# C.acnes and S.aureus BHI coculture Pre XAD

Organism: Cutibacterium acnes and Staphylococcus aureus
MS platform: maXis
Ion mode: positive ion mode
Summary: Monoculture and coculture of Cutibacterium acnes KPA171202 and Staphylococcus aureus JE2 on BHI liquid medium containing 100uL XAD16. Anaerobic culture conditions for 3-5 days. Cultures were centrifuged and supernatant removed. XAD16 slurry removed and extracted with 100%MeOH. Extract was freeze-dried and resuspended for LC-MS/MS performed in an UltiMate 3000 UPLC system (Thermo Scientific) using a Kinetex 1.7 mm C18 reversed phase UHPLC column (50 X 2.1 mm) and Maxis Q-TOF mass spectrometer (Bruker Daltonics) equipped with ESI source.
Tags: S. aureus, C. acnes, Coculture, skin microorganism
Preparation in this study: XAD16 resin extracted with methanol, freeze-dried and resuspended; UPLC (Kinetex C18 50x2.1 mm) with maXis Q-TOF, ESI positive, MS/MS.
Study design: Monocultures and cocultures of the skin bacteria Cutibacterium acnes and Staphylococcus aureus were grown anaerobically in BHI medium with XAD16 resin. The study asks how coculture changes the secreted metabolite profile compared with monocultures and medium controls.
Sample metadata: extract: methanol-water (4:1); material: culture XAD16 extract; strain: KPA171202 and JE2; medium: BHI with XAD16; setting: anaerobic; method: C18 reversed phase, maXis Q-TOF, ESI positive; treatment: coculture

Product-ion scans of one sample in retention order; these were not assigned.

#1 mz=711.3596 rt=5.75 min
699.3915 (72), 698.3855 (180), 674.3382 (74), 673.3373 (210), 617.3290 (75), 599.3192 (116), 575.2801 (54), 526.2670 (56), 429.2167 (230), 428.2127 (999), 419.2258 (66), 411.1877 (67), 391.2342 (65), 331.1607 (249), 323.1722 (209), 296.1601 (84), 278.1494 (86), 268.1643 (64), 229.1549 (74), 226.1193 (124), 212.1389 (92), 195.1136 (62)

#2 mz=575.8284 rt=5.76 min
574.3174 (201), 472.2899 (215), 455.2668 (350), 344.1825 (845), 342.1801 (350), 247.1319 (198), 245.1246 (211), 229.1554 (999), 229.1242 (169), 227.1015 (474), 225.1595 (323), 217.1347 (234), 215.1414 (163), 211.1439 (336), 200.1382 (165), 199.1065 (502), 198.0842 (207), 197.1640 (474), 197.1267 (242), 195.1125 (400), 183.1476 (286), 120.0802 (204)

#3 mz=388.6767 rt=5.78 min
383.1910 (52), 341.1540 (67), 340.1502 (570), 312.1552 (35), 294.1442 (34), 229.0993 (90), 226.1253 (58), 225.1232 (457), 207.1138 (33), 204.1044 (72), 203.1023 (920), 198.1301 (98), 197.1283 (999), 187.0720 (67), 185.0921 (116), 184.0748 (62), 159.0764 (71), 141.0648 (45), 137.0787 (56), 136.0755 (697), 129.0657 (39), 119.0485 (53)

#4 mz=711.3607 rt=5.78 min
699.3870 (62), 698.3860 (162), 674.3405 (90), 673.3365 (223), 617.3282 (74), 599.3187 (121), 575.2822 (61), 526.2700 (98), 429.2165 (191), 428.2136 (999), 419.2282 (92), 391.2339 (84), 331.1614 (225), 323.1713 (172), 314.1342 (59), 296.1614 (54), 278.1484 (94), 229.1551 (101), 226.1187 (122), 212.1400 (91), 209.0913 (52), 195.1129 (73)

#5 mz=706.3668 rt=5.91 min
610.3417 (45), 609.3386 (169), 595.3264 (57), 594.3237 (181), 574.2881 (80), 412.2268 (89), 411.2227 (377), 399.2043 (39), 384.2328 (43), 383.2282 (246), 365.2190 (226), 337.2230 (189), 312.1544 (93), 294.1445 (46), 252.1358 (43), 245.1265 (44), 231.1161 (109), 230.1134 (999), 229.1544 (42), 213.0870 (76), 183.1483 (53), 136.0755 (45)

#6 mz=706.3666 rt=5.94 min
610.3405 (75), 609.3397 (159), 595.3271 (54), 594.3232 (169), 581.3456 (61), 574.2877 (95), 412.2299 (105), 411.2223 (430), 399.2022 (61), 384.2323 (61), 383.2287 (285), 365.2175 (258), 337.2220 (259), 312.1569 (110), 252.1328 (42), 245.1209 (81), 231.1147 (106), 230.1133 (999), 229.1555 (75), 217.1322 (61), 213.0859 (97), 183.1482 (65)

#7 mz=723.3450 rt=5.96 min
720.3615 (90), 647.3021 (63), 605.2546 (45), 535.2236 (57), 534.2192 (207), 516.2098 (55), 441.2525 (78), 440.2500 (320), 439.2935 (98), 360.1397 (173), 343.1965 (48), 314.1445 (40), 309.1433 (47), 289.1033 (170), 244.1277 (41), 230.1568 (122), 230.1132 (42), 229.1550 (999), 212.1020 (234), 183.1525 (42), 167.0815 (37), 146.0807 (38)

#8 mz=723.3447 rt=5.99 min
720.3556 (51), 647.3042 (67), 535.2208 (52), 534.2215 (227), 526.2140 (50), 441.2496 (51), 440.2482 (284), 439.2899 (48), 361.1407 (45), 360.1405 (149), 343.1972 (80), 289.1018 (211), 245.1165 (51), 244.1289 (78), 230.1581 (110), 230.1140 (63), 229.1549 (999), 212.1030 (240), 211.1438 (48), 183.1476 (50), 167.0810 (46), 146.0813 (63)

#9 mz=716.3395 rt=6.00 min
647.3136 (45), 605.2564 (48), 534.2164 (140), 474.2758 (147), 473.2771 (292), 441.2544 (77), 440.2495 (203), 428.2086 (51), 360.1876 (41), 346.1253 (108), 275.0881 (197), 266.1495 (63), 247.0877 (44), 245.1163 (89), 231.1141 (47), 230.1569 (108), 230.1143 (167), 229.1543 (999), 212.1020 (154), 211.1458 (59), 183.1488 (131), 133.0879 (47)

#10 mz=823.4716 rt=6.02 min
638.3447 (46), 459.2603 (56), 362.1970 (37), 361.1950 (163), 360.1915 (999), 308.1948 (25), 264.1417 (37), 263.1391 (121), 254.1496 (59), 245.1183 (25), 229.1540 (34), 226.1544 (50), 197.1277 (22), 195.1140 (21)

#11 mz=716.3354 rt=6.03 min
534.2220 (99), 475.2779 (69), 474.2771 (249), 473.2740 (563), 440.2492 (212), 385.2214 (63), 379.2317 (64), 376.2202 (53), 364.1837 (79), 360.1912 (52), 346.1245 (130), 275.0881 (174), 271.1267 (78), 266.1517 (142), 244.1295 (63), 231.1166 (65), 230.1564 (191), 230.1136 (214), 229.1542 (999), 212.1025 (142), 183.1498 (86), 177.1152 (58)

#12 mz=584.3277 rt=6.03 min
558.0135 (182), 361.1963 (196), 360.1899 (946), 354.1652 (350), 344.1851 (214), 326.1726 (208), 293.1496 (241), 263.1378 (999), 245.1230 (259), 229.1557 (516), 227.1022 (420), 225.1238 (280), 217.1299 (193), 213.1245 (198), 211.1444 (180), 209.0902 (220), 199.1061 (261), 197.1673 (184), 197.1283 (827), 183.1499 (240), 183.1124 (189), 136.0754 (248)

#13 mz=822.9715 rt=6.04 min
639.3598 (22), 638.3516 (55), 537.3071 (20), 459.2570 (47), 409.2451 (23), 362.1996 (23), 361.1939 (220), 360.1911 (999), 308.1947 (25), 264.1447 (26), 263.1386 (172), 254.1505 (60), 245.1155 (36), 244.1262 (29), 230.1115 (21), 226.1569 (40), 215.1399 (33)

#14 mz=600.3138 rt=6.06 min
411.2222 (117), 384.2310 (70), 383.2293 (501), 326.2063 (97), 312.1512 (90), 286.1762 (180), 276.1191 (62), 275.1142 (395), 248.1205 (168), 247.1181 (999), 245.1283 (124), 230.1568 (87), 230.1134 (70), 229.1540 (620), 217.1331 (308), 212.1448 (66), 211.1443 (409), 183.1491 (465), 180.0392 (78), 155.0812 (151), 136.0767 (124), 116.0709 (85)

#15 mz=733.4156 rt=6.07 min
731.3600 (193), 638.3511 (100), 584.3270 (222), 583.3249 (523), 486.2704 (101), 456.2652 (101), 455.2651 (189), 427.2771 (127), 345.1829 (170), 344.1833 (999), 342.1772 (160), 245.1248 (128), 244.1308 (259), 240.1359 (253), 229.1535 (433), 229.1182 (118), 227.1036 (436), 213.1438 (117), 212.1401 (610), 199.1073 (198), 195.1130 (101), 184.1445 (99)

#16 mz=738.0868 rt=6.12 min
638.3501 (198), 585.3276 (87), 584.3257 (174), 583.3237 (561), 537.3041 (96), 486.2696 (96), 472.2892 (102), 455.2650 (215), 440.2476 (77), 427.2682 (74), 345.1824 (137), 344.1815 (999), 342.1829 (176), 308.1956 (94), 254.1498 (357), 245.1192 (76), 229.1548 (215), 229.1177 (140), 227.1026 (414), 226.1553 (498), 199.1074 (146), 197.1288 (75)

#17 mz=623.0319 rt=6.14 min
623.0311 (999), 559.0195 (35), 558.0167 (301), 541.0083 (134), 540.0064 (895), 478.9906 (44), 477.9902 (383), 475.9922 (232), 457.9845 (48), 455.9890 (178), 415.9727 (153), 413.9766 (133), 393.9713 (201), 353.9532 (59), 351.9603 (84), 331.9553 (111), 290.9265 (39), 289.9441 (64), 269.9355 (44)

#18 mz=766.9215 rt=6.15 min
682.3925 (83), 608.3474 (121), 607.3441 (341), 584.3253 (219), 583.3226 (715), 509.2794 (274), 508.2767 (989), 480.2819 (229), 472.2870 (80), 455.2649 (169), 410.2106 (171), 409.2083 (833), 381.2121 (339), 345.1841 (182), 344.1813 (999), 342.1791 (103), 310.1393 (178), 296.1973 (80), 229.1549 (74), 227.1030 (283), 199.1084 (83), 169.1337 (263)

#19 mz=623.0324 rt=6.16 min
623.0312 (988), 559.0184 (48), 558.0153 (347), 541.0110 (106), 540.0053 (999), 478.9855 (54), 477.9894 (365), 475.9925 (219), 457.9825 (70), 455.9861 (189), 415.9725 (125), 413.9769 (125), 393.9702 (194), 373.9612 (45), 351.9593 (69), 331.9554 (103), 290.9277 (47), 289.9444 (59)

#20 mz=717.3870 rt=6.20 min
682.3904 (57), 608.3480 (48), 607.3445 (132), 584.3263 (155), 583.3237 (448), 555.3259 (52), 509.2781 (123), 508.2763 (448), 480.2812 (116), 472.2900 (58), 455.2628 (123), 410.2110 (96), 409.2079 (428), 381.2120 (179), 342.1824 (77), 310.1383 (101), 292.1281 (39), 246.1158 (118), 245.1128 (999), 229.1550 (42), 197.1281 (47), 169.1332 (90)

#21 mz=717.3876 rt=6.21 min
682.3926 (66), 608.3515 (50), 607.3448 (151), 584.3268 (144), 583.3221 (470), 555.3303 (58), 509.2803 (133), 508.2763 (438), 480.2809 (121), 472.2893 (62), 455.2671 (119), 410.2100 (122), 409.2077 (454), 382.2162 (42), 381.2127 (189), 342.1814 (105), 310.1389 (114), 246.1169 (126), 245.1135 (999), 226.1548 (42), 197.1283 (53), 169.1334 (102)

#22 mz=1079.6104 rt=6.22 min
607.3456 (68), 572.3443 (46), 509.2788 (44), 508.2762 (181), 480.2811 (37), 475.2796 (44), 474.2776 (290), 473.2756 (999), 409.2083 (81), 376.2227 (26), 342.1781 (27)

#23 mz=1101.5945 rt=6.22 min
1101.5951 (999), 1032.6058 (25), 927.4926 (25), 926.4944 (63), 827.4306 (27), 682.3856 (21), 638.3450 (24), 584.3267 (26), 583.3210 (100), 537.3058 (21), 475.2830 (36), 474.2804 (101), 473.2761 (145), 472.2892 (27), 454.2236 (24), 345.1821 (34), 344.1821 (197), 342.1788 (27), 326.2054 (20), 245.1136 (43), 229.1550 (37), 227.1033 (57)

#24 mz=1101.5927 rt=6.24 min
1101.5931 (999), 1032.6078 (39), 927.5002 (29), 926.4990 (90), 827.4239 (40), 638.3505 (40), 594.3199 (37), 584.3311 (36), 583.3221 (91), 474.2810 (62), 473.2753 (117), 455.2653 (40), 454.2237 (32), 360.1927 (36), 345.1866 (32), 344.1796 (203), 342.1836 (34), 332.1439 (34), 308.1951 (35), 245.1142 (60), 229.1548 (30), 227.1009 (61)

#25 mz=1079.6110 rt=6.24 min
608.3411 (26), 607.3457 (60), 572.3432 (54), 509.2740 (45), 508.2755 (162), 480.2831 (24), 475.2805 (28), 474.2783 (275), 473.2745 (999), 409.2074 (63), 342.1827 (31), 245.1143 (27)

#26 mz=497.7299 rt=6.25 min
479.2032 (117), 478.1908 (202), 391.1603 (147), 359.1185 (424), 341.1106 (116), 331.1290 (109), 313.1166 (159), 279.1375 (228), 269.0910 (238), 261.1222 (224), 251.0895 (118), 248.0875 (326), 244.0935 (298), 234.1264 (108), 233.1293 (520), 231.0627 (158), 216.0975 (107), 198.0860 (119), 147.0799 (157), 136.0749 (586), 120.0798 (143), 116.0710 (999)

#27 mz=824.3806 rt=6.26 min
647.3043 (169), 563.2161 (94), 562.2134 (336), 535.2280 (72), 534.2194 (274), 516.2076 (80), 492.1789 (161), 491.1756 (657), 473.1660 (179), 452.1815 (60), 441.2526 (138), 440.2507 (620), 376.1520 (135), 358.1377 (70), 344.1793 (69), 288.1189 (107), 275.1037 (87), 247.1069 (72), 230.1576 (123), 229.1541 (999), 217.0807 (127), 212.1037 (223)

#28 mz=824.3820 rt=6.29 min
647.3051 (122), 588.3042 (91), 563.2133 (100), 562.2129 (311), 535.2232 (61), 534.2212 (269), 492.1794 (128), 491.1765 (583), 474.1701 (74), 473.1672 (208), 452.1819 (125), 445.1696 (58), 441.2541 (104), 440.2487 (592), 376.1493 (85), 344.1783 (120), 288.1200 (82), 275.1023 (97), 230.1566 (102), 229.1546 (999), 217.0815 (124), 212.1022 (157)

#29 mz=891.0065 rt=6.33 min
888.5524 (106), 887.5487 (187), 644.3362 (202), 643.3314 (497), 474.2773 (304), 473.2778 (999), 397.2080 (167), 360.1908 (88), 344.1810 (120), 342.1853 (110), 308.1985 (81), 254.1520 (173), 250.1204 (316), 245.1125 (172), 244.1279 (105), 230.1095 (160), 226.1545 (356), 222.1240 (139), 215.1387 (81), 211.1457 (115), 177.1105 (85), 133.0872 (84)

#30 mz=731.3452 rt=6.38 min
584.3242 (140), 583.3226 (469), 536.2709 (372), 534.2255 (169), 455.2693 (108), 440.2495 (209), 437.2043 (343), 406.1929 (140), 376.1414 (114), 344.1787 (161), 342.1815 (158), 338.1322 (119), 305.0960 (150), 296.1970 (111), 246.1188 (190), 245.1142 (999), 244.1273 (208), 229.1556 (931), 227.1014 (120), 215.1416 (103), 212.1039 (265), 169.1343 (122)

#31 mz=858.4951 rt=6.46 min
848.4529 (41), 639.3530 (42), 638.3509 (98), 620.3339 (22), 573.3439 (27), 572.3437 (45), 537.3051 (37), 519.2921 (26), 475.2820 (46), 474.2787 (255), 473.2744 (999), 409.2480 (29), 406.1970 (23), 376.2203 (70), 360.1947 (23), 342.1805 (68), 308.1978 (39), 308.1600 (26), 245.1183 (25), 229.1532 (27), 195.1136 (27), 133.0844 (34)

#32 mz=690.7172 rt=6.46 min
638.3489 (146), 583.3259 (296), 537.2968 (85), 534.2225 (138), 486.2660 (84), 472.2891 (83), 455.2623 (152), 440.2477 (198), 406.1960 (229), 342.1819 (149), 298.1048 (130), 246.1162 (140), 245.1140 (999), 244.1310 (96), 230.1588 (146), 229.1559 (673), 227.0658 (374), 217.1356 (97), 212.1031 (146), 183.1118 (86), 177.1125 (153), 133.0855 (260)

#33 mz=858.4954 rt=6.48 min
639.3531 (33), 638.3467 (106), 572.3357 (44), 552.2534 (28), 551.2468 (69), 537.3075 (30), 496.3125 (28), 475.2769 (27), 474.2781 (258), 473.2745 (999), 409.2447 (66), 391.2306 (29), 377.2289 (27), 376.2205 (36), 360.1899 (43), 344.1810 (26), 342.1810 (45), 308.2006 (29), 283.1111 (31), 245.1258 (35), 244.1273 (37), 229.1532 (67)

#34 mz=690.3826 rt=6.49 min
647.3032 (99), 638.3463 (88), 584.3318 (65), 583.3192 (199), 535.2239 (101), 534.2177 (169), 472.2905 (70), 440.2481 (239), 384.1380 (66), 360.1932 (74), 298.1055 (124), 246.1197 (74), 245.1151 (686), 230.1585 (82), 230.1125 (89), 229.1540 (999), 227.0667 (279), 217.1272 (104), 212.1035 (143), 191.1306 (66), 177.1115 (165), 133.0870 (205)

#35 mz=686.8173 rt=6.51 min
647.3040 (85), 600.2280 (76), 534.2112 (139), 471.1709 (111), 453.1659 (141), 440.2462 (145), 360.1946 (74), 309.1454 (94), 283.1746 (64), 283.1041 (81), 245.1132 (149), 244.1319 (66), 230.1548 (177), 230.1136 (203), 229.1539 (999), 212.1022 (185), 211.1453 (71), 183.1493 (64), 177.1146 (211), 167.0781 (99), 147.0992 (91), 133.0856 (254)

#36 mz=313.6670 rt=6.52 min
311.1827 (30), 302.1287 (48), 301.1262 (162), 274.1374 (199), 273.1342 (999), 231.1272 (30), 231.0923 (27), 223.1790 (22), 207.0585 (20), 206.0560 (331), 205.0737 (62), 188.0446 (90), 185.1048 (31), 178.0596 (102), 160.0529 (33), 156.1021 (32), 135.1199 (26), 116.0702 (154), 95.0878 (39)

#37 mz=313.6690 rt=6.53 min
301.1285 (164), 274.1387 (221), 273.1338 (999), 231.0824 (21), 225.0975 (23), 217.0765 (52), 207.0576 (70), 206.0561 (364), 205.0726 (25), 202.1052 (24), 188.0434 (57), 185.1062 (20), 178.0604 (117), 156.1039 (21), 116.0705 (116)

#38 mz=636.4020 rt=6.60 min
634.2453 (127), 451.2502 (151), 363.1837 (127), 349.1746 (266), 345.1855 (123), 283.1784 (223), 245.1226 (146), 244.1289 (247), 230.1116 (216), 229.1534 (270), 221.1407 (234), 215.1366 (221), 195.1161 (153), 191.1314 (236), 183.1503 (204), 177.1124 (763), 173.1186 (138), 153.1019 (174), 147.1021 (404), 133.0853 (999), 129.0909 (121), 116.0695 (133)

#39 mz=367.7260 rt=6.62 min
296.2066 (96), 295.2007 (676), 293.1805 (32), 291.1295 (28), 268.2082 (39), 267.2061 (316), 245.1335 (71), 244.1292 (412), 227.1025 (174), 221.1277 (29), 197.1276 (35), 183.1196 (70), 182.1178 (803), 169.1349 (123), 156.0770 (43), 155.1265 (119), 154.1228 (999), 148.0824 (27), 147.0778 (291), 136.0762 (38), 130.0509 (79), 112.1112 (32)

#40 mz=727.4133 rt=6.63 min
499.2548 (59), 473.2786 (182), 439.2902 (110), 386.1807 (167), 376.2252 (68), 344.1858 (66), 290.1312 (94), 289.1282 (630), 262.1404 (120), 261.1349 (611), 245.1193 (95), 230.1558 (51), 229.1550 (999), 229.1248 (46), 227.1027 (50), 215.1373 (59), 211.1459 (135), 195.1125 (48), 184.1514 (84), 183.1454 (74), 177.1151 (107), 133.0859 (75)

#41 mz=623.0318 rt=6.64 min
623.0316 (999), 558.0164 (330), 541.0072 (124), 540.0061 (977), 478.9868 (43), 477.9885 (348), 475.9938 (229), 457.9862 (50), 455.9863 (159), 415.9735 (114), 413.9761 (119), 393.9704 (229), 373.9636 (44), 351.9612 (87), 331.9523 (112), 301.1310 (73), 291.9413 (45), 290.9301 (43), 289.9433 (59), 287.9457 (44), 273.1346 (102), 133.0855 (64)

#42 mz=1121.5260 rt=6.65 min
1121.5251 (999), 1106.5239 (17), 1105.5060 (57), 1104.5070 (49), 1007.5023 (17), 682.3766 (17), 648.2826 (17), 616.3137 (26), 596.3332 (22), 595.3256 (40), 594.3241 (43), 583.3232 (30), 455.2643 (26), 366.2239 (31), 365.2186 (38), 344.1783 (46), 341.1769 (19), 338.2239 (19), 337.2205 (37), 245.1096 (36), 244.1266 (22), 229.1572 (27)

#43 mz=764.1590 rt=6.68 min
603.2447 (232), 490.1581 (408), 473.1297 (197), 326.2105 (315), 298.1028 (204), 264.1005 (236), 247.0748 (376), 244.1283 (353), 230.1139 (212), 229.1538 (380), 229.1172 (303), 221.1388 (240), 219.0768 (304), 201.1227 (254), 199.0950 (196), 191.1286 (230), 178.1142 (228), 177.1133 (574), 176.0360 (583), 173.0985 (373), 133.0866 (999), 129.0926 (330)

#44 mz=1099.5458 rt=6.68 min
870.4277 (72), 660.3124 (111), 596.3292 (129), 595.3309 (297), 594.3228 (999), 577.2869 (62), 576.3148 (83), 506.2345 (64), 440.2513 (103), 366.2146 (112), 365.2189 (814), 359.1584 (238), 355.1678 (63), 344.1833 (113), 338.2274 (59), 337.2231 (418), 261.1281 (59), 252.1326 (114), 245.1066 (69), 230.1130 (208), 229.1516 (81), 184.1580 (67)

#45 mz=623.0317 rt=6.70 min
623.0319 (999), 558.0153 (309), 541.0078 (107), 540.0060 (952), 478.9878 (67), 477.9896 (373), 475.9947 (199), 457.9851 (75), 455.9879 (178), 415.9719 (125), 413.9761 (128), 395.9707 (39), 393.9713 (201), 373.9637 (45), 353.9557 (45), 351.9614 (66), 331.9528 (103), 329.9614 (40), 289.9422 (52), 287.9488 (41), 177.1138 (42), 133.0865 (54)

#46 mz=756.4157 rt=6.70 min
603.2452 (222), 491.1642 (174), 490.1601 (836), 472.1466 (181), 426.1628 (212), 375.1357 (390), 357.1180 (169), 344.1815 (635), 315.1266 (175), 286.1423 (164), 284.1592 (250), 264.1024 (462), 247.0732 (723), 244.0959 (285), 229.1543 (174), 229.1171 (317), 219.0802 (312), 201.1230 (455), 200.1029 (207), 177.1115 (448), 176.0374 (999), 133.0852 (509)

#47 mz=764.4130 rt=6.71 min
531.2742 (198), 490.1667 (392), 375.1312 (180), 287.1451 (156), 286.1420 (169), 265.1637 (172), 264.0999 (260), 247.0756 (427), 244.1294 (260), 244.0906 (254), 229.1532 (344), 221.1384 (237), 219.0789 (165), 215.1383 (192), 201.1248 (240), 195.1132 (178), 191.1279 (184), 177.1113 (540), 176.0377 (499), 173.0995 (163), 147.1039 (201), 133.0851 (999)

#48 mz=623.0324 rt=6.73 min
623.0309 (999), 559.0182 (40), 558.0164 (343), 541.0076 (113), 540.0057 (967), 478.9859 (38), 477.9886 (407), 475.9933 (211), 457.9839 (67), 455.9859 (185), 415.9710 (143), 413.9760 (125), 395.9652 (40), 393.9696 (208), 353.9584 (42), 351.9601 (74), 331.9520 (94), 289.9429 (64), 287.9457 (44), 269.9385 (39), 133.0859 (66)

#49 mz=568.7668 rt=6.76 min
496.2754 (125), 429.2278 (73), 398.2127 (103), 397.2052 (368), 369.2143 (191), 330.1650 (96), 312.1562 (242), 300.1530 (95), 299.0974 (80), 285.1265 (87), 284.1231 (489), 266.1518 (68), 229.1533 (70), 214.1178 (167), 209.1315 (76), 201.1238 (387), 187.1284 (85), 186.1232 (999), 177.1118 (221), 169.0980 (70), 141.1030 (124), 133.0856 (265)

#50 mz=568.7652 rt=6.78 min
496.2762 (108), 468.2816 (66), 398.2120 (90), 397.2092 (318), 369.2123 (127), 330.1648 (93), 312.1560 (265), 300.1543 (62), 285.1282 (89), 284.1239 (559), 266.1490 (112), 214.1175 (178), 201.1226 (322), 191.1287 (59), 187.1247 (93), 186.1230 (999), 177.1156 (135), 169.0973 (145), 155.0794 (96), 147.1014 (72), 141.1033 (103), 133.0876 (233)

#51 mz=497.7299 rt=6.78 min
478.1913 (172), 461.1688 (119), 443.1649 (110), 427.1839 (188), 360.1249 (105), 359.1169 (561), 346.1388 (131), 342.0885 (140), 341.1088 (129), 331.1255 (105), 261.1224 (146), 248.0843 (208), 244.0922 (268), 233.1694 (105), 233.1282 (421), 231.0612 (145), 229.1539 (119), 198.0856 (109), 185.0546 (171), 136.0754 (484), 120.0790 (156), 116.0717 (999)

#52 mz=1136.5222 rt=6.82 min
1136.5139 (872), 1038.5348 (269), 1020.5269 (98), 925.4185 (143), 924.4143 (444), 923.4097 (999), 838.4344 (150), 826.4352 (338), 825.4372 (690), 710.3951 (156), 709.3884 (218), 694.3404 (107), 640.2924 (115), 625.3272 (141), 611.3216 (132), 610.3228 (321), 542.3151 (99), 496.2786 (434), 398.2057 (136), 397.2053 (460), 369.2136 (92), 284.1222 (228)

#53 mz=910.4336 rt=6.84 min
910.4304 (999), 798.3466 (77), 797.3466 (106), 650.3391 (30), 623.0302 (29), 622.0324 (63), 490.1581 (39), 474.2830 (29), 473.2779 (61), 440.2408 (31), 405.2170 (36), 384.2299 (32), 344.1784 (51), 263.1436 (27), 245.1333 (27), 244.1301 (61), 236.1382 (34), 229.1543 (56), 215.1330 (26), 191.1297 (41), 147.0783 (32), 133.0848 (69)

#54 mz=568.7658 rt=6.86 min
496.2752 (187), 468.2809 (85), 429.2361 (72), 398.2114 (95), 397.2071 (380), 369.2125 (203), 330.1664 (119), 312.1555 (276), 285.1263 (101), 284.1243 (676), 266.1506 (89), 256.1293 (73), 214.1184 (197), 201.1228 (350), 187.1279 (92), 186.1233 (999), 177.1118 (78), 169.0972 (125), 155.0813 (89), 141.1032 (105), 133.0852 (126), 127.0868 (86)

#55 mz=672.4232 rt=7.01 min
611.3585 (171), 473.2759 (319), 297.1863 (136), 244.1299 (161), 235.1506 (182), 229.1543 (147), 221.1382 (233), 205.1441 (147), 199.0926 (140), 195.1128 (174), 191.1282 (337), 180.1042 (175), 177.1129 (710), 175.1166 (191), 175.0960 (136), 173.1147 (181), 173.1000 (160), 147.1016 (263), 133.0854 (999), 131.0867 (145), 131.0714 (135), 129.0899 (245)

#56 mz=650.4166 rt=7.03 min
441.2518 (80), 440.2511 (449), 423.2225 (100), 309.1476 (79), 245.1262 (67), 244.1295 (169), 235.1542 (90), 230.1556 (76), 229.1554 (999), 221.1402 (93), 213.1077 (107), 212.1031 (465), 199.0934 (115), 191.1279 (180), 180.1030 (82), 177.1130 (467), 173.1170 (85), 147.1033 (215), 146.0943 (93), 133.0854 (591), 129.0918 (157), 102.0683 (86)

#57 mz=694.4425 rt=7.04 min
451.1732 (118), 326.2077 (182), 297.1960 (103), 279.1867 (107), 249.1656 (108), 245.1161 (175), 244.1293 (117), 235.1533 (158), 229.1526 (253), 221.1372 (198), 202.1155 (107), 191.1310 (176), 187.1147 (110), 178.1152 (104), 177.1113 (738), 173.1189 (249), 161.1151 (111), 147.1029 (185), 133.0856 (999), 132.1018 (150), 127.0732 (107), 117.0911 (153)

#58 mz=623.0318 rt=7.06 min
623.0314 (999), 558.0167 (314), 541.0068 (108), 540.0054 (897), 478.9875 (39), 477.9882 (349), 475.9929 (171), 457.9832 (51), 455.9875 (141), 415.9724 (98), 413.9764 (111), 393.9716 (186), 373.9623 (36), 353.9571 (49), 351.9600 (76), 331.9544 (85), 311.9458 (36), 289.9448 (56), 177.1131 (69), 133.0865 (134)

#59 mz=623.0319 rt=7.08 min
623.0331 (999), 559.0175 (36), 558.0156 (305), 541.0093 (99), 540.0062 (851), 478.9874 (41), 477.9901 (373), 475.9937 (163), 457.9834 (40), 455.9864 (175), 415.9701 (134), 413.9770 (121), 393.9704 (184), 353.9572 (38), 351.9585 (71), 331.9537 (105), 291.9385 (35), 289.9430 (53), 177.1129 (40), 133.0866 (105)

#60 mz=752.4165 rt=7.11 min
587.2473 (238), 474.1653 (999), 457.1417 (252), 456.1537 (355), 359.1375 (337), 357.1802 (201), 341.1255 (205), 315.1293 (235), 298.1037 (365), 286.1379 (226), 284.1619 (201), 248.1071 (415), 244.0929 (470), 231.0803 (966), 229.1185 (375), 201.1225 (539), 200.1038 (221), 199.1808 (229), 187.1430 (212), 177.1123 (338), 133.0865 (245), 129.0999 (216)

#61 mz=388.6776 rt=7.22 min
383.1903 (45), 366.1691 (68), 341.1584 (68), 340.1494 (91), 294.1469 (127), 276.1385 (51), 261.1176 (48), 225.1216 (81), 204.1090 (51), 203.1022 (999), 197.1272 (902), 188.1444 (54), 187.0713 (77), 185.0904 (127), 160.0784 (70), 159.0770 (294), 141.0665 (60), 137.0770 (53), 136.0759 (607), 130.0523 (62), 129.0631 (60), 119.0489 (78)

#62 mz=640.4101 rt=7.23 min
416.1863 (74), 361.1943 (185), 360.1909 (999), 281.1890 (108), 264.1442 (50), 263.1405 (291), 253.1871 (87), 235.1548 (99), 229.1619 (51), 221.1371 (62), 197.1284 (57), 195.1172 (57), 191.1266 (158), 182.1169 (142), 177.1129 (288), 154.1243 (76), 147.1012 (133), 133.0852 (459), 131.1066 (52), 131.0917 (62), 103.0752 (54), 101.0602 (80)

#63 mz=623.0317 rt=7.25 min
623.0316 (999), 559.0234 (44), 558.0159 (305), 541.0065 (90), 540.0049 (968), 477.9884 (382), 475.9948 (210), 457.9844 (63), 455.9869 (201), 415.9725 (125), 413.9768 (144), 393.9692 (183), 353.9574 (46), 351.9595 (51), 331.9532 (112), 311.9462 (39), 290.9262 (40), 289.9424 (57), 287.9482 (44), 133.0863 (45)
